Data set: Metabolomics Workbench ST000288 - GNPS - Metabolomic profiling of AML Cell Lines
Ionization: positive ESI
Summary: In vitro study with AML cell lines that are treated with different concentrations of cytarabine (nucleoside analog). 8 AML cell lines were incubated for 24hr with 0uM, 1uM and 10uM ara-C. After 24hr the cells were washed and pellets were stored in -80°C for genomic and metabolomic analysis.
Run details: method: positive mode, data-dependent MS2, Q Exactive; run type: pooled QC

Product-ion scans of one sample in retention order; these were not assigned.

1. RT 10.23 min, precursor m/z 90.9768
- ++++ (above 70% of base peak): 56.965
- ++ (10-30%): 88.023
- + (below 10%): 79.018

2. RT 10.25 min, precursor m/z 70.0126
- ++++ (above 70% of base peak): 56.965
- ++ (10-30%): 58.461 / 61.787 / 67.510
- + (below 10%): 54.688

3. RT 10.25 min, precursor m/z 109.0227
- ++++ (above 70% of base peak): 87.004
- ++ (10-30%): 86.007 / 96.010
- + (below 10%): 77.999

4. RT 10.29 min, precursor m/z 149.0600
- ++++ (above 70% of base peak): 149.060
- ++ (10-30%): 125.961
- + (below 10%): 89.940 / 144.983

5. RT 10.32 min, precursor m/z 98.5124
- ++++ (above 70% of base peak): 57.045
- +++ (30-70%): 87.004
- ++ (10-30%): 56.965
- + (below 10%): 96.010

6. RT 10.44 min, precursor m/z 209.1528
- ++++ (above 70% of base peak): 168.077
- +++ (30-70%): 84.960
- ++ (10-30%): 102.970
- + (below 10%): 75.084 / 120.981 / 143.997 / 150.067 / 167.081

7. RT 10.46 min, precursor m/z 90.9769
- ++++ (above 70% of base peak): 56.965
- + (below 10%): 79.018 / 88.023

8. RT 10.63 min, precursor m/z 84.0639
- ++++ (above 70% of base peak): 56.050
- +++ (30-70%): 55.055
- ++ (10-30%): 74.097 / 80.041

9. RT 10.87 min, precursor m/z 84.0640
- ++++ (above 70% of base peak): 56.050
- ++ (10-30%): 55.055

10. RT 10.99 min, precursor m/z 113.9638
- ++++ (above 70% of base peak): 71.029
- +++ (30-70%): 80.035
- ++ (10-30%): 72.937 / 90.948
- + (below 10%): 91.001

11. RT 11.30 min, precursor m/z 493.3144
- ++++ (above 70% of base peak): 493.316
- ++ (10-30%): 184.074
- + (below 10%): 53.972 / 89.977 / 132.873 / 153.904

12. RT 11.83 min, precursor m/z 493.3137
- ++++ (above 70% of base peak): 493.315
- +++ (30-70%): 184.073
- + (below 10%): 95.898 / 140.069 / 203.812 / 293.716 / 331.880 / 353.326 / 425.158

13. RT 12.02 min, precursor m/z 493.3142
- ++++ (above 70% of base peak): 493.315
- ++ (10-30%): 184.074
- + (below 10%): 183.008 / 432.519

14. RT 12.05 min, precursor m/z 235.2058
- ++++ (above 70% of base peak): 235.206
- + (below 10%): 61.025 / 99.005 / 199.011 / 213.986

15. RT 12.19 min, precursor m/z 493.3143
- ++++ (above 70% of base peak): 493.315
- ++ (10-30%): 184.074
- + (below 10%): 101.909 / 185.053 / 356.431

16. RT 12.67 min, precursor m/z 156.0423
- ++++ (above 70% of base peak): 156.042
- +++ (30-70%): 113.046
- ++ (10-30%): 74.097 / 130.063
- + (below 10%): 72.937 / 91.022 / 100.012 / 113.964 / 131.974 / 139.049 / 152.073

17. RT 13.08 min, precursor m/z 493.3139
- ++++ (above 70% of base peak): 493.314
- ++ (10-30%): 184.074
- + (below 10%): 59.061 / 104.107

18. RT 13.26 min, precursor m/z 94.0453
- ++++ (above 70% of base peak): 71.029
- +++ (30-70%): 80.035
- + (below 10%): 82.964

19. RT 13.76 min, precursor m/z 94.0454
- ++++ (above 70% of base peak): 71.029
- +++ (30-70%): 80.035
- + (below 10%): 53.947 / 72.028

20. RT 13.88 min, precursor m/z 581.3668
- ++++ (above 70% of base peak): 581.366
- ++ (10-30%): 184.074
- + (below 10%): 97.030 / 545.991

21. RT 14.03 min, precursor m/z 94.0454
- ++++ (above 70% of base peak): 71.029
- +++ (30-70%): 80.035

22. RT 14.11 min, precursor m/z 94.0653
- ++++ (above 70% of base peak): 94.065
- +++ (30-70%): 71.029
- + (below 10%): 54.034 / 80.035

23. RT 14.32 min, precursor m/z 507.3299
- ++++ (above 70% of base peak): 507.331
- ++ (10-30%): 104.107
- + (below 10%): 391.686 / 497.805

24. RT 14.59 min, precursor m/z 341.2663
- ++++ (above 70% of base peak): 341.267
- +++ (30-70%): 296.296
- ++ (10-30%): 92.079 / 283.263
- + (below 10%): 81.070 / 93.025 / 250.304

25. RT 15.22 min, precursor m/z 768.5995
- ++++ (above 70% of base peak): 184.074
- ++ (10-30%): 86.097 / 146.982

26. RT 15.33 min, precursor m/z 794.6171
- ++++ (above 70% of base peak): 184.074
- ++ (10-30%): 86.097 / 146.982
- + (below 10%): 185.077

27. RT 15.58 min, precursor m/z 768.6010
- ++++ (above 70% of base peak): 184.074
- ++ (10-30%): 86.097 / 146.982

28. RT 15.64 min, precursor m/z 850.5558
- ++++ (above 70% of base peak): 146.982
- +++ (30-70%): 86.097 / 184.074 / 599.500
- ++ (10-30%): 577.520
- + (below 10%): 264.712 / 331.272 / 456.095 / 647.177

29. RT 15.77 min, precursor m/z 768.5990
- ++++ (above 70% of base peak): 184.074
- ++ (10-30%): 86.097 / 146.982

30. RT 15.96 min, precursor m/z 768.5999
- ++++ (above 70% of base peak): 184.073
- ++ (10-30%): 86.097 / 146.982

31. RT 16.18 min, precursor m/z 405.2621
- ++++ (above 70% of base peak): 405.262
- ++ (10-30%): 109.101 / 149.024
- + (below 10%): 51.040 / 57.070 / 67.054 / 71.086 / 83.086 / 127.112

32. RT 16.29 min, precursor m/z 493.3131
- ++++ (above 70% of base peak): 493.315
- ++ (10-30%): 92.086
- + (below 10%): 59.914 / 75.898 / 240.899 / 276.098 / 316.131

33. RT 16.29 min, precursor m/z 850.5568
- ++++ (above 70% of base peak): 146.982
- ++ (10-30%): 86.097 / 184.074 / 577.524 / 599.500
- + (below 10%): 91.057 / 164.210 / 192.204 / 217.916 / 307.718 / 351.045 / 700.208

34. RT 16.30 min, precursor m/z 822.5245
- ++++ (above 70% of base peak): 146.982 / 184.074
- +++ (30-70%): 571.471
- ++ (10-30%): 86.097 / 549.490
- + (below 10%): 79.054 / 347.245 / 387.302

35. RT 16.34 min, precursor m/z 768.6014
- ++++ (above 70% of base peak): 184.074
- ++ (10-30%): 86.097 / 146.982

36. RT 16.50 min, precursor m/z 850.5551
- ++++ (above 70% of base peak): 146.982
- +++ (30-70%): 599.503
- ++ (10-30%): 86.097 / 184.074 / 577.523
- + (below 10%): 91.058 / 105.112 / 193.120 / 252.841 / 252.870 / 265.254 / 326.308 / 778.189

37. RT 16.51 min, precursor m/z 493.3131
- ++++ (above 70% of base peak): 493.313
- +++ (30-70%): 322.346
- + (below 10%): 92.086 / 139.858 / 139.869 / 159.109 / 340.358

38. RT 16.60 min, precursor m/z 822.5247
- ++++ (above 70% of base peak): 146.982 / 184.074
- +++ (30-70%): 86.097 / 571.470
- + (below 10%): 68.080 / 92.080 / 240.298 / 265.930 / 536.122 / 549.488 / 706.578

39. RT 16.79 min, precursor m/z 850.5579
- ++++ (above 70% of base peak): 146.982
- +++ (30-70%): 86.097 / 599.506
- ++ (10-30%): 184.074 / 577.521
- + (below 10%): 91.057 / 97.102 / 104.959 / 221.958 / 302.370 / 307.173 / 310.882 / 325.786 / 600.508 / 623.831

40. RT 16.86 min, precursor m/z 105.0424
- ++++ (above 70% of base peak): 60.081
- ++ (10-30%): 58.066
- + (below 10%): 61.085 / 64.016

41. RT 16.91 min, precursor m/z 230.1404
- ++++ (above 70% of base peak): 230.141
- + (below 10%): 148.087 / 189.115

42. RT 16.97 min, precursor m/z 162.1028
- ++++ (above 70% of base peak): 162.103
- + (below 10%): 50.487 / 51.260 / 55.168 / 65.745 / 81.390 / 137.105

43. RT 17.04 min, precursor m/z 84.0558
- ++++ (above 70% of base peak): 84.056
- +++ (30-70%): 56.050

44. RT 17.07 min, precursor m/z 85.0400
- ++++ (above 70% of base peak): 85.040
- + (below 10%): 56.050 / 57.053 / 67.029

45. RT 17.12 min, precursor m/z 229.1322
- ++++ (above 70% of base peak): 188.106
- ++ (10-30%): 147.079 / 187.098 / 189.109
- + (below 10%): 165.090

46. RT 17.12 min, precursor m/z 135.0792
- ++++ (above 70% of base peak): 93.045 / 94.053
- +++ (30-70%): 135.080
- + (below 10%): 53.027 / 68.037 / 69.021 / 84.032

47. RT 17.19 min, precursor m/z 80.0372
- ++++ (above 70% of base peak): 54.034
- ++ (10-30%): 52.019 / 53.027 / 80.037

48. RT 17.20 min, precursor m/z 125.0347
- ++++ (above 70% of base peak): 83.056
- +++ (30-70%): 82.053
- ++ (10-30%): 83.050
- + (below 10%): 84.056

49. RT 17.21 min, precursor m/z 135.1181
- ++++ (above 70% of base peak): 93.045 / 94.053
- + (below 10%): 68.037 / 84.032

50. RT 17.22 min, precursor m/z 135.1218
- ++++ (above 70% of base peak): 93.045 / 94.053
- + (below 10%): 84.032

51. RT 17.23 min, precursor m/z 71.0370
- ++++ (above 70% of base peak): 71.037
- ++ (10-30%): 53.003 / 55.018

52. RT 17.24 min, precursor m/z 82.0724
- ++++ (above 70% of base peak): 54.034
- + (below 10%): 55.038

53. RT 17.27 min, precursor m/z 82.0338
- ++++ (above 70% of base peak): 54.034
- + (below 10%): 55.038

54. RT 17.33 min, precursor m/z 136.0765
- ++++ (above 70% of base peak): 93.045 / 94.053
- +++ (30-70%): 134.072
- ++ (10-30%): 95.056
- + (below 10%): 68.037 / 84.032

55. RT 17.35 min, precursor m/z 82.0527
- ++++ (above 70% of base peak): 54.034
- ++ (10-30%): 82.053

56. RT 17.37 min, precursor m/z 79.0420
- ++++ (above 70% of base peak): 52.019
- ++ (10-30%): 53.027 / 53.998

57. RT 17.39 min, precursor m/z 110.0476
- ++++ (above 70% of base peak): 56.014 / 67.029 / 83.061
- +++ (30-70%): 68.033
- ++ (10-30%): 69.021 / 83.024

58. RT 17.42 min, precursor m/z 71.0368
- ++++ (above 70% of base peak): 71.037
- + (below 10%): 55.019 / 57.420

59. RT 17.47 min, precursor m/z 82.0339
- ++++ (above 70% of base peak): 54.034
- + (below 10%): 55.038

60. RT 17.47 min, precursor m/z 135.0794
- ++++ (above 70% of base peak): 93.045 / 94.053
- +++ (30-70%): 135.080
- ++ (10-30%): 84.032
